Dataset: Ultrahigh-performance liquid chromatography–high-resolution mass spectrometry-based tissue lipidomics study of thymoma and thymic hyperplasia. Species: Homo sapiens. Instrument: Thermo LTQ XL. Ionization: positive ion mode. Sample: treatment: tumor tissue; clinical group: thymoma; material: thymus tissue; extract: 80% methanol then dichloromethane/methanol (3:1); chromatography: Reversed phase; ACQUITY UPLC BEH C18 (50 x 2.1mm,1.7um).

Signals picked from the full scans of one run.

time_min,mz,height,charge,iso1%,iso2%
16.60,384.358,3.7e4,-,-,-
16.60,121.119,1.3e4,-,-,-
16.60,429.419,1.3e4,-,-,-
16.60,265.196,9.4e3,-,-,-
16.62,198.192,2.0e4,-,-,-
16.62,1074.925,1.3e4,-,-,-
16.62,954.838,9.7e3,-,-,-
16.62,429.515,9.5e3,-,-,-
16.62,913.804,9.0e3,-,-,-
16.63,384.325,1.5e4,-,-,-
16.63,836.756,1.3e4,-,-,-
16.63,824.772,9.8e3,-,-,-
16.63,429.390,9.5e3,-,-,-
16.65,860.770,1.0e5,1,52,11
16.65,338.335,1.3e4,-,-,-
16.65,384.369,1.3e4,-,-,-
16.65,945.728,1.2e4,1,70,-
16.67,886.785,6.0e4,1,63,14
16.67,102.757,3.8e4,-,-,-
16.67,976.831,3.7e4,1,73,-
16.67,929.755,1.8e4,1,59,-
16.67,102.869,1.8e4,-,-,-
16.67,784.728,9.0e3,-,-,-
16.68,385.342,1.2e4,-,-,-
16.70,384.330,1.7e4,-,-,-
16.70,386.376,1.1e4,-,-,-
16.70,694.650,8.6e3,-,-,-
16.70,986.926,8.5e3,1,66,-
16.71,1002.847,1.6e4,1,66,-
16.77,100.314,9.9e4,-,-,-
16.77,905.755,7.8e4,-,-,-
16.77,198.187,2.6e4,-,-,-
16.77,903.840,2.2e4,-,-,-
16.77,218.700,1.7e4,-,-,-
16.77,100.426,1.7e4,-,-,-
16.77,907.761,1.6e4,-,-,-
16.77,905.826,1.4e4,-,-,-
16.77,870.703,1.2e4,-,-,-
16.77,800.247,1.0e4,-,-,-
16.77,1077.930,9.8e3,1,67,-
16.77,966.379,8.4e3,-,-,-
16.79,283.742,3.4e4,-,-,-
16.79,338.331,1.8e4,-,-,-
16.79,225.203,1.0e4,-,-,-
16.79,918.810,1.0e4,-,-,-
16.79,931.841,9.2e3,-,-,-
16.79,218.950,8.6e3,-,-,-
16.80,875.818,4.1e4,1,27,-
16.80,853.725,4.0e4,1,67,-
16.80,874.849,2.5e4,1,49,46
16.80,798.744,2.2e4,-,-,-
16.80,901.777,2.0e4,1,40,-
16.80,848.746,1.9e4,-,-,-
16.80,827.709,1.3e4,-,-,-
16.80,912.799,1.3e4,-,-,-
16.80,429.505,1.2e4,-,-,-
16.80,875.882,9.3e3,-,-,-
16.82,921.729,4.9e4,1,70,22
16.82,906.758,4.9e4,-,-,-
16.82,385.339,1.2e4,-,-,-
16.82,848.807,1.1e4,1,74,-
16.82,843.684,9.1e3,-,-,-
16.82,916.808,8.9e3,-,-,-
16.83,122.096,2.2e4,-,-,-
16.83,869.699,1.9e4,-,-,-
16.85,102.981,2.3e4,-,-,-
16.85,200.067,1.7e4,-,-,-
16.85,273.494,8.5e3,-,-,-
16.87,744.664,2.7e4,1,58,-
16.87,225.149,9.3e3,-,-,-
16.87,942.845,8.5e3,1,47,-
16.88,864.793,1.3e4,-,-,-
16.88,385.342,8.9e3,-,-,-
16.90,121.119,1.1e4,-,-,-
16.91,888.801,7.7e4,1,65,13
16.91,384.367,1.5e4,-,-,-
16.91,875.760,1.3e4,-,-,-
16.91,384.373,1.3e4,-,-,-
16.91,917.833,1.0e4,-,-,-
16.93,978.847,3.2e4,1,68,-
16.93,914.815,1.6e4,1,73,-
16.96,198.191,1.9e4,-,-,-
16.96,916.831,1.3e4,-,-,-
16.96,932.773,1.2e4,-,-,-
16.96,1004.862,9.7e3,1,64,-
16.96,947.745,8.5e3,-,-,-
16.97,931.770,1.0e4,-,-,-
17.02,838.774,1.3e4,-,-,-
17.04,907.771,6.8e4,1,62,21
17.04,369.352,6.2e4,1,15,-
17.04,100.538,5.4e4,-,-,-
17.04,897.730,5.2e4,1,69,19
17.04,932.853,2.6e4,-,-,-
17.04,198.189,2.2e4,-,-,-
17.04,903.856,1.5e4,-,-,-
17.04,338.333,1.4e4,-,-,-
17.04,903.871,1.2e4,-,-,-
17.04,933.787,1.0e4,-,-,-
17.04,355.368,1.0e4,-,-,-
17.04,386.377,9.4e3,-,-,-
